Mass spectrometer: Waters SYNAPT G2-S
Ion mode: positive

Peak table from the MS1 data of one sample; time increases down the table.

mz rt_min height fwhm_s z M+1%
216.923 13.27 1.7e3 28 - -
144.982 13.27 1.7e3 188 - -
105.954 13.27 1.7e3 144 - -
420.883 13.27 1.6e3 17 - -
248.870 13.27 1.5e3 17 - -
165.114 13.27 1.4e3 24 - -
478.835 13.27 1.3e3 12 - -
148.087 13.27 1.3e3 137 - -
274.873 13.27 1.3e3 17 - -
384.843 13.27 1.2e3 17 - -
656.790 13.27 1.0e3 12 - -
370.868 13.27 9.7e2 25 - -
146.980 13.27 9.3e2 40 - -
381.109 13.27 8.0e2 17 - -
787.579 13.27 7.9e2 17 - -
504.843 13.27 7.8e2 17 - -
845.696 13.27 7.0e2 20 - -
438.855 13.27 6.9e2 17 - -
218.919 13.27 6.7e2 17 - -
114.893 13.27 6.4e2 17 - -
454.830 13.27 6.3e2 12 - -
178.122 13.27 6.1e2 17 - -
479.853 13.27 5.8e2 17 - -
615.821 13.27 5.5e2 25 - -
177.113 13.27 5.5e2 28 - -
520.818 13.27 5.2e2 17 - -
149.082 13.27 5.1e2 32 - -
193.132 13.27 5.0e2 73 - -
175.098 13.27 4.9e2 28 - -
421.233 13.27 4.6e2 17 - -
252.877 13.27 4.5e2 37 - -
327.902 13.27 4.5e2 48 - -
441.300 13.27 4.2e2 81 - -
385.290 13.27 3.3e2 36 - -
291.865 13.27 2.5e2 41 - -
158.096 13.33 1.7e3 173 - -
189.114 13.33 7.8e2 48 - -
290.075 13.33 7.4e2 20 - -
422.880 13.33 5.7e2 15 - -
184.885 13.47 2.7e3 13 - -
108.962 13.47 2.2e3 21 - -
156.890 13.47 2.1e3 16 - -
109.969 13.47 2.0e3 21 - -
122.964 13.47 1.8e3 16 - -
130.958 13.47 1.8e3 16 - -
133.064 13.47 1.1e3 20 - -
105.963 13.47 7.9e2 24 - -
267.900 13.47 2.8e2 28 - -
130.933 13.52 8.4e2 16 - -
193.930 13.60 4.7e2 36 - -
312.844 13.60 2.4e2 78 - -
202.429 13.60 1.7e2 28 - -
230.890 13.66 1.4e3 36 - -
116.975 13.66 1.3e3 41 - -
111.968 13.66 1.2e3 39 - -
115.979 13.66 5.8e2 33 - -
138.963 13.66 4.8e2 20 - -
139.964 13.66 3.8e2 44 - -
192.922 13.74 7.2e2 47 - -
188.937 13.74 5.8e2 15 - -
202.895 13.74 3.4e2 75 - -
154.990 13.74 2.6e2 31 - -
131.951 13.79 1.7e3 59 - -
279.864 13.79 1.2e3 72 1 29
219.898 13.79 7.8e2 60 - -
160.965 13.79 6.7e2 36 - -
145.930 13.79 4.9e2 51 - -
217.860 13.79 4.3e2 55 - -
134.942 13.79 3.9e2 28 - -
185.894 13.79 3.6e2 28 - -
136.463 13.79 3.5e2 20 - -
196.410 13.79 3.5e2 51 - -
193.939 13.79 3.3e2 32 - -
183.957 13.79 3.1e2 23 - -
190.954 13.79 3.0e2 51 - -
151.947 13.79 2.8e2 23 - -
114.936 13.79 2.8e2 62 - -
269.876 13.79 2.6e2 55 - -
172.977 13.85 2.0e3 43 - -
262.858 13.85 1.6e3 55 - -
303.883 13.85 9.8e2 39 - -
258.887 13.85 9.1e2 24 - -
138.960 13.85 6.9e2 31 - -
172.862 13.85 6.6e2 23 - -
240.391 13.85 4.7e2 31 - -
176.935 13.85 4.4e2 28 - -
112.979 13.85 4.4e2 51 - -
412.766 13.85 3.9e2 28 - -
238.933 13.85 3.8e2 16 - -
309.858 13.85 3.7e2 36 - -
295.836 13.85 3.1e2 52 - -
197.918 13.85 3.0e2 39 - -
229.885 13.85 2.9e2 28 - -
248.892 13.85 2.8e2 32 - -
142.931 13.85 2.5e2 28 - -
173.870 13.85 2.5e2 47 - -
183.931 13.85 2.3e2 24 - -
180.426 13.85 2.0e2 28 - -
234.862 13.93 1.3e3 35 - -
411.756 13.93 1.1e3 39 - -
